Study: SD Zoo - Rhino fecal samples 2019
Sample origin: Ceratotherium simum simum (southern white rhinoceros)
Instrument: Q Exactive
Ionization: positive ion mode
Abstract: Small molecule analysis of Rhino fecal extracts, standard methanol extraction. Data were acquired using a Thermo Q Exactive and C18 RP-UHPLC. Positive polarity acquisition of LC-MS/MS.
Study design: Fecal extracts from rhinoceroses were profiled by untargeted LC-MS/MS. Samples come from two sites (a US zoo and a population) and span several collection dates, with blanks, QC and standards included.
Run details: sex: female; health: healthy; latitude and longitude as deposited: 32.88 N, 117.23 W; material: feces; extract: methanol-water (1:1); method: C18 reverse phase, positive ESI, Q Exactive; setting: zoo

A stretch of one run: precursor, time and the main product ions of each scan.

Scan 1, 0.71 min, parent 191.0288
m/z 191.0290; i 100
m/z 172.9524; i 16
m/z 165.0497; i 14
m/z 162.0549; i 12
m/z 67.0546; i 9
m/z 172.1330; i 8
m/z 154.9416; i 8
m/z 55.0547; i 7
m/z 135.0804; i 7
m/z 113.1285; i 7

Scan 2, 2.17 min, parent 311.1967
m/z 311.1939; i 100
m/z 211.1442; i 12
m/z 111.0919; i 9
m/z 201.0545; i 8
m/z 123.0441; i 6
m/z 235.0781; i 5
m/z 175.8119; i 5

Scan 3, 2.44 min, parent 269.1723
m/z 269.1721; i 100
m/z 127.0752; i 10
m/z 85.0648; i 9
m/z 109.0650; i 7
m/z 216.2119; i 7
m/z 137.0595; i 6
m/z 202.1766; i 6
m/z 71.9245; i 5
m/z 65.8868; i 5
m/z 65.9959; i 4

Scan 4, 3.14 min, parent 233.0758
m/z 233.0760; i 100
m/z 215.0660; i 18
m/z 145.1009; i 13
m/z 173.1320; i 8
m/z 223.0933; i 8
m/z 215.1428; i 8
m/z 159.1159; i 7
m/z 107.0853; i 7
m/z 109.8675; i 6
m/z 62.0111; i 5

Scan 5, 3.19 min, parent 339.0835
m/z 339.0838; i 100
m/z 321.1660; i 2
m/z 295.0941; i 2
m/z 209.0782; i 1
m/z 84.0810; i 1
m/z 51.0222; i 1

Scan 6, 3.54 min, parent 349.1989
m/z 349.1976; i 100
m/z 315.9836; i 6
m/z 51.9619; i 6
m/z 211.2178; i 6
m/z 65.9752; i 4

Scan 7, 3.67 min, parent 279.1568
m/z 279.1563; i 100
m/z 261.1465; i 12
m/z 149.0224; i 6
m/z 244.7941; i 5
m/z 55.0296; i 4

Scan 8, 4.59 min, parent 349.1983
m/z 349.1990; i 100
m/z 331.1887; i 7

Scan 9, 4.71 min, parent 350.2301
m/z 350.2314; i 100
m/z 87.3329; i 6
m/z 131.7217; i 6
m/z 311.7753; i 6
m/z 86.2068; i 6
m/z 58.2257; i 5
m/z 62.2876; i 5

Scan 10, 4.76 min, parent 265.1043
m/z 265.1046; i 100
m/z 119.0488; i 13
m/z 95.0853; i 9
m/z 112.1102; i 8
m/z 207.1347; i 7
m/z 109.1011; i 7
m/z 117.1065; i 6

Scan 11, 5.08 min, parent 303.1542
m/z 303.1538; i 100
m/z 285.1454; i 11
m/z 274.2339; i 6

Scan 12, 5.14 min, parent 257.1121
m/z 257.1118; i 100
m/z 140.0679; i 39
m/z 58.9465; i 4

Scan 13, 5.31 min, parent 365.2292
m/z 365.2667; i 100
m/z 365.2285; i 90
m/z 364.2536; i 8
m/z 365.1560; i 5
m/z 364.3202; i 5

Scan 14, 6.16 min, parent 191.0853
m/z 191.0856; i 100
m/z 105.0695; i 6
m/z 133.0649; i 6
m/z 88.9984; i 4
m/z 74.9537; i 4

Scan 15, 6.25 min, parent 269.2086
m/z 269.2088; i 100
m/z 181.0834; i 14
m/z 123.0415; i 12

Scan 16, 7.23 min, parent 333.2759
m/z 333.2762; i 100
m/z 139.1060; i 4
m/z 173.1409; i 4
m/z 160.8674; i 4
m/z 69.0696; i 4
